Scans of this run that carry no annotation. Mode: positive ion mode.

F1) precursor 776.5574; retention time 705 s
104.9949 22
118.0865 27
159.0705 23
200.9513 22
226.9510 39
362.9399 24
440.8705 25
469.2757 100
470.2785 28
493.3026 22
547.3248 51
550.3777 21
562.3086 23
579.3906 23
620.2989 21
637.4230 24
704.9271 22
773.5392 59
773.6678 22
773.7104 24
774.5793 75
774.6761 33

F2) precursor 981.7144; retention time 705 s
226.9495 87
242.9372 54
268.9509 67
270.1139 56
291.2430 72
305.2042 59
317.9256 53
387.2512 52
430.9148 59
473.3351 52
502.4907 65
521.1600 52
522.6028 53
592.8507 60
637.4152 80
709.2078 54
711.1487 67
775.5295 94
798.5319 100
837.3135 56
933.4661 53
979.6209 68

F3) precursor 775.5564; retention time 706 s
145.0507 16
211.2010 13
226.9495 30
362.9249 11
363.2987 9
430.9067 24
447.2906 10
469.2792 100
470.2793 39
471.2837 11
494.5686 11
547.3273 45
548.3246 14
614.5773 11
637.4178 19
642.4059 10
711.5023 11
772.5464 9
772.8600 14
773.3699 18
773.5621 20
773.6661 11

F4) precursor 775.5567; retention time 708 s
226.9513 24
285.2387 9
430.9191 11
447.2935 13
469.2763 100
470.2781 13
471.2739 11
472.9068 10
494.5652 8
497.3076 9
522.5931 8
523.5990 12
547.3203 22
548.3255 22
549.3342 16
637.4115 9
644.4529 8
709.4424 8
754.3584 8
771.8561 8
773.4714 8
773.5615 12

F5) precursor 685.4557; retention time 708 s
142.9442 48
214.0797 48
226.9481 100
230.9245 59
388.3238 48
410.8476 51
417.2166 55
468.3983 55
551.3242 56
579.3555 55
606.5185 65
616.3917 65
618.4052 88
618.5439 49
619.4401 52
620.4140 60
621.4425 52
647.5711 51
682.6915 49
683.3676 49
683.4331 76
683.6348 84

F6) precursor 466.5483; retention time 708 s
160.9706 100
226.9483 75
287.8089 89
311.2574 100
386.8077 71
398.7411 69
399.1862 67
451.4738 85
463.2772 89
464.5108 75

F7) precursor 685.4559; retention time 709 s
156.1156 44
243.1796 51
615.2994 40
618.4113 50
666.4504 40
681.5549 44
683.4321 100

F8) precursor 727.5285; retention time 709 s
685.4376 100
686.4398 50
687.4430 11

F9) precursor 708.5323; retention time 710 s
200.9619 6
282.2134 6
357.3853 6
383.1401 6
439.2037 20
495.2677 100
495.5861 6
496.2682 46
497.2681 7
551.3301 63
552.3328 31
553.1831 5
553.3441 9
607.3961 11
608.3931 7
637.4241 7
663.4518 59
663.5699 5
664.4554 26
665.4622 13
706.1281 5
706.4855 8

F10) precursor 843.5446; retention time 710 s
226.9484 5
497.3096 19
519.2916 5
637.4098 3
775.5340 100
776.5377 42
777.5408 16
778.5530 4
797.5214 7
798.5192 7
839.6807 3

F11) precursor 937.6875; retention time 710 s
151.1532 18
158.9729 21
226.9512 31
255.2574 22
256.2322 25
273.1730 19
275.1566 21
277.1781 100
278.2166 37
279.1198 20
333.9476 18
459.3232 19
497.3021 24
498.9013 28
638.4107 24
684.4686 18
685.4305 26
775.5320 30
887.0924 25
919.9771 20
933.5757 26
933.9905 23

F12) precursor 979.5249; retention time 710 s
158.9642 11
226.9485 11
259.0763 8
299.0690 8
315.2259 8
319.1798 6
320.1582 6
321.2380 5
335.2580 6
497.3053 10
519.2963 6
537.2999 8
559.2781 10
560.2998 6
680.4658 6
775.5335 100
776.5369 35
777.5399 13
797.5201 12
933.4949 26
934.5005 17
977.6658 7

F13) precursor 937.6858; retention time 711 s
156.1433 18
226.9517 18
272.2580 25
273.1157 19
275.1089 20
275.1457 26
277.1093 18
277.1420 100
277.1812 55
278.1469 20
278.2059 31
279.1659 32
279.2015 29
311.2948 18
362.9236 27
401.1433 18
519.2830 19
537.6442 18
657.2681 18
685.4439 41
686.4429 22
775.5441 44

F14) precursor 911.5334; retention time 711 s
226.9502 5
246.0964 3
249.1502 7
249.1867 4
250.1556 4
251.1153 5
497.3061 8
498.3105 4
519.2949 10
775.5369 100
776.5405 57
777.5414 21
865.5182 3
909.6426 8
909.7309 3

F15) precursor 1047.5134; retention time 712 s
259.0873 9
383.2700 8
385.1702 8
387.1729 8
497.3155 20
516.4165 7
559.2836 12
721.5101 8
774.7930 7
775.5363 100
776.5424 41
777.5364 24
777.6815 7
797.5184 18
798.5128 11
800.5176 8
865.5062 7
1001.4895 22
1002.4870 13
1003.4720 8
1003.5294 9
1004.4906 8

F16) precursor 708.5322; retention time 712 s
363.1702 4
439.2033 29
440.2073 6
495.2662 100
496.2667 31
497.2757 8
551.3290 60
552.3281 19
553.3369 6
607.3906 14
608.3934 10
609.3998 4
663.4540 63
664.4568 32
665.4600 8

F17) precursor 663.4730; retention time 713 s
226.9537 21
255.2921 12
321.2269 12
327.0881 15
362.9297 30
365.1801 14
383.1404 22
397.2774 14
409.2089 12
409.2572 13
430.9121 19
438.2215 27
439.2030 92
440.2054 39
475.4720 13
495.2642 100
496.2693 29
496.3148 19
498.8983 12
607.3901 70
608.3947 24
661.4629 16

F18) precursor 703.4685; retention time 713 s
158.9624 27
226.9492 44
362.9254 25
379.1840 9
383.1377 15
430.9140 33
439.2072 33
495.2665 100
498.2985 7
498.9021 7
498.9372 7
551.3269 59
566.8925 16
607.3865 43
634.8853 11
636.4193 11
638.4132 10
663.4543 84
664.4495 8
685.4312 10
701.4100 37
701.5027 8

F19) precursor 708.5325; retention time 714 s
226.9522 3
383.1429 7
439.1998 29
440.2064 13
495.2652 100
496.2664 33
497.2736 12
551.3276 65
552.3287 20
553.3292 5
607.3907 21
608.3906 9
637.4101 4
663.4514 67
664.4563 30
665.4609 12

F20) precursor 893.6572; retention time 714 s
158.9650 30
226.9490 100
229.1048 28
229.1341 25
231.0830 43
231.1212 24
235.1306 76
236.1290 24
255.2310 24
432.9219 32
474.9243 25
617.4610 25
618.4202 37
620.4115 24
644.4408 37
660.4186 28
683.3628 25
685.4318 40
686.4281 32
728.0362 25
816.6711 27
891.5519 25

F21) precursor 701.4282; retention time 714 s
158.9636 22
160.9656 9
226.9502 100
227.9587 9
294.9318 9
362.9240 28
395.1784 10
430.9142 68
431.9272 9
432.9128 12
498.9066 12
566.8942 24
583.5015 9
632.4334 9
637.4153 14
685.4283 12
687.4420 13
698.4813 39
698.9819 33
699.3674 11
699.4937 37
699.5490 17

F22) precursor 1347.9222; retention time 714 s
226.9114 5
226.9508 4
294.9421 5
498.8970 4
566.8938 5
596.8145 4
628.1976 4
664.4598 4
681.8032 4
685.4350 100
686.4378 56
686.6074 7
687.4318 11
702.8641 5
705.4487 5
730.5673 4
775.5273 7
776.5438 9
777.4771 4
777.5326 4
838.2850 4
1013.7741 4

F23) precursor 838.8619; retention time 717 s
173.0782 20
175.1199 12
226.7758 7
226.9514 87
294.9350 10
362.9247 18
379.1974 8
430.9141 38
497.3087 8
498.9015 27
566.8878 40
568.8863 9
618.0231 7
634.8707 27
702.8607 29
710.4766 7
770.8499 11
771.8589 7
775.5273 100
776.5333 28
777.5571 9
795.3635 9

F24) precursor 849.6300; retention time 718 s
158.9644 73
183.0860 43
188.1420 39
226.9513 84
262.9655 50
318.2790 39
329.2602 54
345.1988 40
352.8943 42
381.2618 44
431.9103 44
525.8561 48
535.0865 42
573.2832 40
574.2983 64
607.3742 43
615.1030 39
634.8719 100
711.4159 39
778.5355 38
784.4039 56
801.8604 38

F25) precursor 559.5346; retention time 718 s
216.9245 72
226.9545 58
284.9863 51
286.9549 55
352.8980 73
357.1447 59
359.1080 51
362.9341 100
420.8813 69
425.8854 54
433.1146 49
496.4409 56
516.4935 86
516.5251 66
524.3422 54
529.8015 49
539.2927 52
556.3432 68
556.8502 72
557.4615 72
557.5166 100
557.8509 68

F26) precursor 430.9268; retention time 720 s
156.9288 6
158.9637 25
161.0133 5
172.1113 5
226.9505 100
227.9506 12
228.9542 5
285.1713 6
294.9449 6
311.2939 7
332.2605 5
347.2058 5
362.9280 5
429.3131 7

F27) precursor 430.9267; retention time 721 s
90.9994 10
141.1652 7
149.0240 7
158.9640 29
158.9870 7
184.8973 7
201.1159 7
226.9500 100
227.9505 10
228.1489 4
228.9515 11
228.9989 8
294.9448 10
296.3305 6
311.2904 6
331.1949 6
362.9146 8
415.2430 6
428.3013 6
428.3407 8
428.7320 6
429.2897 6

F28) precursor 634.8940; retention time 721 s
90.9785 11
148.1557 9
158.9625 52
210.9725 9
226.9509 100
226.9788 13
227.2707 10
227.9540 19
294.9349 24
303.1844 15
311.3309 9
362.9255 73
379.1793 14
429.2596 9
430.9134 50
431.9477 11
434.9555 9
498.9009 14
566.8818 11
598.3892 11
603.4086 9
632.4421 11

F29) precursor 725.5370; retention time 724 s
483.2897 3
685.4349 100
686.4372 49
687.4415 25

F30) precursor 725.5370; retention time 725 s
685.4349 100
686.4384 40
687.4439 9

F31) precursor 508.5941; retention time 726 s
121.8658 68
226.2557 48
226.9488 67
230.9280 61
254.2865 68
256.2587 61
256.3039 53
285.3268 54
303.1321 92
306.8958 60
314.8566 53
356.4033 56
371.1649 100
387.1569 63
413.1588 58
439.1552 100
464.5099 51
481.5001 49
505.4215 54
505.5130 51
506.5294 51
506.5652 77

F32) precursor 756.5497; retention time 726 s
131.0889 51
219.9812 57
226.9515 92
239.2325 50
314.8990 53
378.8078 56
421.0696 50
426.9308 73
620.4296 100
621.4120 84
625.8632 51
634.8661 64
685.4410 83
686.4415 72
690.4371 100
711.3837 89
711.9762 56
727.9996 59
753.4966 64
753.6824 51
754.6370 55
754.8847 58

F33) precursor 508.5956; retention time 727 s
213.2625 24
226.9473 100
242.2889 44
250.9510 26
256.2641 26
256.3130 30
285.3247 22
285.8813 30
305.2870 30
397.4866 25
439.1400 20
440.1505 22
441.3209 25
460.1493 26
464.5225 22
505.3000 26
505.4140 20
506.5235 22
506.5620 40

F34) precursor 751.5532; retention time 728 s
226.9523 40
261.2197 22
349.1330 14
353.0928 16
414.3719 14
452.4379 14
494.5708 20
495.3247 15
512.2517 14
589.5148 14
669.4764 14
685.4317 29
686.4387 26
693.3455 16
709.3771 100
710.3812 94
711.3820 67
711.4780 14
712.2502 14
712.3766 18
747.8492 33
749.5126 79

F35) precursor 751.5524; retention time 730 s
115.1147 17
133.0257 15
146.1198 20
216.9488 15
226.9513 51
278.2121 16
278.2852 15
362.9264 21
466.5363 18
495.5696 19
498.9010 29
617.8672 16
618.4262 19
685.4434 25
686.4412 15
709.3825 100
710.3822 44
711.3791 69
712.3770 32
713.3997 18
747.5107 26
749.5114 39

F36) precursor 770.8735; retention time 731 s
158.9664 34
160.9673 9
214.1526 10
219.1052 9
226.9517 100
227.9522 9
362.9273 18
430.9084 39
432.9335 10
433.3808 11
497.3070 23
498.3090 9
498.9023 62
519.2929 17
566.8887 48
590.5405 8
634.8772 14
637.4048 26
674.3673 8
767.5052 9
768.5806 14
768.6193 9

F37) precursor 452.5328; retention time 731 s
188.9814 60
229.2642 83
229.9067 68
242.2858 68
243.2904 63
262.0248 80
266.2874 73
297.0201 72
301.0599 73
342.2888 68
363.7280 83
372.1597 85
382.3087 100
398.3480 62
450.3712 87
450.5089 52

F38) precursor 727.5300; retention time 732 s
226.9511 3
664.4617 3
685.4346 100
686.4341 59
687.4402 7
688.4542 3
725.5226 3

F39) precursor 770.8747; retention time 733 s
158.9633 21
159.9901 6
216.9778 7
219.0434 7
226.9516 100
362.9288 16
382.2542 8
393.0044 8
430.9131 23
497.3085 11
498.9010 24
500.9036 7
519.2970 8
566.8875 23
567.8845 10
637.4066 12
638.4097 8
682.1150 6
686.9412 6
691.8264 6
702.8614 15
769.0387 7

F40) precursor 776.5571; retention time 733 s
111.1148 39
147.9986 40
226.9514 72
228.9543 42
239.2374 42
311.9428 43
323.1799 39
362.9252 58
430.9196 41
497.3064 100
499.3061 43
519.2899 86
520.3189 40
548.3336 46
637.4055 63
707.3527 42
708.5306 59
773.3601 63
773.5517 81
773.8707 42
774.5844 62
774.8746 81

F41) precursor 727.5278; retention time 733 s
226.9496 6
320.8731 3
685.4355 100
686.4381 55
687.4370 13
725.5196 12

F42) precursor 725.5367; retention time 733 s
226.9496 7
685.4349 100
686.4376 40
687.4440 8
688.4556 4

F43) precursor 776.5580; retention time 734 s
158.9653 40
226.9504 79
243.0822 57
266.9901 30
297.9821 29
310.9149 40
313.2773 36
317.2521 34
362.9206 30
371.2785 34
379.1920 31
430.9192 52
497.3161 100
519.3013 69
619.4573 31
638.4016 46
642.4138 30
772.8689 34
773.5540 46
773.8593 48
774.8698 84
774.9959 44

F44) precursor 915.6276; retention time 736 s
226.9564 100
345.2299 25
363.2696 29
404.9128 25
430.9119 36
580.4062 23
622.4216 25
631.3428 24
634.8696 41
644.4289 28
693.5767 25
712.4066 24
750.8118 23
765.2756 28
775.5396 28
776.5339 38
778.6219 28
845.8162 24
854.8859 25
912.4582 25
913.5883 35
913.7782 28

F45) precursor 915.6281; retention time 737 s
226.9494 72
249.1491 35
263.2546 34
299.0104 39
310.9117 35
354.8958 34
362.9255 56
391.3156 44
430.9142 62
432.2401 36
441.2601 34
495.5779 49
638.8134 37
659.3551 100
660.3647 43
703.8776 34
716.0406 34
770.8674 48
776.5325 37
777.5464 50
852.6089 37
913.9218 38

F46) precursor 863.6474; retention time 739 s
201.1113 37
202.9951 35
226.9474 79
229.2170 40
241.0615 35
286.0942 47
362.9260 55
388.8478 70
417.3971 41
450.3220 35
490.1986 35
492.5717 35
494.5538 39
498.8924 41
579.3455 41
667.4525 35
725.5134 100
726.5106 67
780.6955 35
796.6612 35
796.7960 36
860.6962 40

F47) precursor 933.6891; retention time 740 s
158.9638 31
204.0874 29
226.9515 100
273.0941 32
300.1075 31
309.2729 41
311.2963 31
362.9243 42
430.9110 50
522.5981 40
589.1338 31
681.4412 28
682.4000 35
702.8661 34
719.5717 32
725.5132 41
726.5152 86
727.5370 34
930.6507 30
930.7088 29
931.1425 42
931.4764 31

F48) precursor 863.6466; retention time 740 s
159.0651 8
201.0710 9
201.1444 11
223.2095 8
226.9453 12
243.0730 8
283.2739 9
403.0001 7
447.8997 10
449.2947 9
456.8383 8
469.2672 11
472.9399 9
598.4194 8
664.4901 11
702.8608 8
725.5155 100
726.5153 55
726.6243 8
727.5165 16
730.4216 8
733.4849 8

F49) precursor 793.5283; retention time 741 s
285.2378 3
469.2774 14
470.2830 4
497.3068 11
498.3111 3
725.5168 100
726.5189 47
727.5239 9
748.4951 3
793.5253 3

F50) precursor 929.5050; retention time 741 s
147.0007 7
226.9513 8
263.1248 8
325.1617 6
469.2804 25
470.2777 8
494.5719 8
509.2625 7
574.3434 6
607.4210 6
725.3982 6
725.5164 100
726.5213 46
727.5167 10
747.5040 12
793.5203 7
883.4807 16
884.4713 14
885.4638 6
908.6393 6
925.7214 7
926.7067 6

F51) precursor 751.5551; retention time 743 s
109.0980 7
211.2075 7
285.2377 26
313.2685 15
469.2776 100
470.2793 22
494.5698 8
495.2909 18
497.3116 8
523.3256 42
523.3978 7
524.3296 12
525.3259 10
531.7712 7
709.3821 31
710.3807 13
711.3876 11
712.3901 10
747.8575 7
748.3066 7
748.9969 12
749.5995 8

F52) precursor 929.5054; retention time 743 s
109.0980 7
146.1192 7
158.9645 6
226.9541 10
362.9325 8
469.2765 18
469.3099 11
470.2807 11
497.3067 16
509.2661 12
537.2962 8
725.5206 100
726.5202 59
727.5152 16
747.5057 11
748.5092 14
883.4732 36
885.4931 13
886.4675 7
926.6435 9
927.7380 13
929.5070 8

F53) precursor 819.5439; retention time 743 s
121.0435 4
226.9504 12
260.0900 5
261.3045 4
264.2820 5
303.1949 5
341.2376 5
381.3105 4
469.2771 10
470.2873 10
478.1793 5
495.2870 4
497.3016 4
651.4022 4
751.5318 100
752.5369 41
752.6440 4
753.5404 10
773.5257 5
779.7059 5
817.5450 8
817.6860 5

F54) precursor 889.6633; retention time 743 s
209.2113 7
226.9480 8
227.0859 8
311.9297 9
327.2502 7
460.3341 6
460.9662 6
517.3785 7
523.3204 6
594.8878 10
687.5535 7
750.5963 7
751.5333 100
752.5355 44
753.5361 12
753.6343 7
758.3944 6
783.5947 7
834.6387 7
841.5458 8
885.6733 9
886.6235 7

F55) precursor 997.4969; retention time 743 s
203.0546 9
226.9549 23
227.9984 11
364.9369 9
467.5304 14
469.2736 17
509.2741 13
510.2563 12
510.2920 15
537.3071 11
725.5160 100
726.5188 58
727.5219 22
728.5226 11
747.4918 19
748.4982 11
815.4752 20
883.4741 13
951.4532 12
952.4669 12
953.4755 10
994.6227 10

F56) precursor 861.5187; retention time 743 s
127.0358 3
226.9517 6
291.1983 3
339.2519 3
356.2874 6
385.1788 3
389.3375 5
469.2809 10
470.2796 5
497.3134 8
533.3049 4
705.4190 4
715.4327 4
725.1793 4
725.5189 100
726.5220 51
727.5202 14
728.5245 8
752.5717 4
857.6724 5
859.5441 6
859.6999 5

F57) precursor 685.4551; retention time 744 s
158.9647 50
169.9516 44
174.1512 45
226.9520 60
253.2193 58
271.1083 40
281.2570 50
282.3058 41
297.2910 50
347.1544 54
362.9199 37
494.6036 47
497.4489 39
536.4694 39
602.5008 40
608.3959 38
621.4162 67
667.1982 43
670.7031 38
675.2044 41
682.6916 38
683.4371 100

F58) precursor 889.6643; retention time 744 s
164.9153 5
210.1182 4
216.9310 5
226.9491 14
283.2662 5
285.2442 9
310.2776 5
318.2548 4
341.2990 6
469.2748 19
497.3068 6
497.3557 4
523.6191 4
620.4161 5
706.8444 4
725.5269 9
751.5287 100
752.5311 80
753.5372 34
754.5433 10
823.5260 5
885.2167 5

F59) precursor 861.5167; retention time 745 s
174.9426 9
201.0711 8
226.9519 20
313.2726 9
456.8851 8
466.5297 15
470.3003 9
474.2044 9
477.3208 9
497.3068 10
643.4911 8
704.8512 8
725.5153 100
726.5178 49
727.5214 12
739.6524 8
751.5337 9
752.5284 10
793.5106 11
857.6594 12
858.6680 9
859.6899 14

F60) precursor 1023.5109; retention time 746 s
158.9647 14
226.9479 14
362.9330 10
430.9149 14
494.5681 9
527.1538 9
537.2954 10
563.3077 9
725.5196 16
751.5326 100
752.5366 41
753.5347 22
773.5203 15
774.5330 11
841.4764 9
842.5041 8
977.4803 16
978.4751 13
979.4976 10
1021.6677 12
1021.7134 9
1021.9821 10

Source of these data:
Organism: Cyanobacteria
Mass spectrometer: maXis
Preparation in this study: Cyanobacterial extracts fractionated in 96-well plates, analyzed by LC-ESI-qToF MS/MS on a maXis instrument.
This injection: method: LC-ESI-qToF MS/MS, maXis
Title: Cyanobacteria
Repository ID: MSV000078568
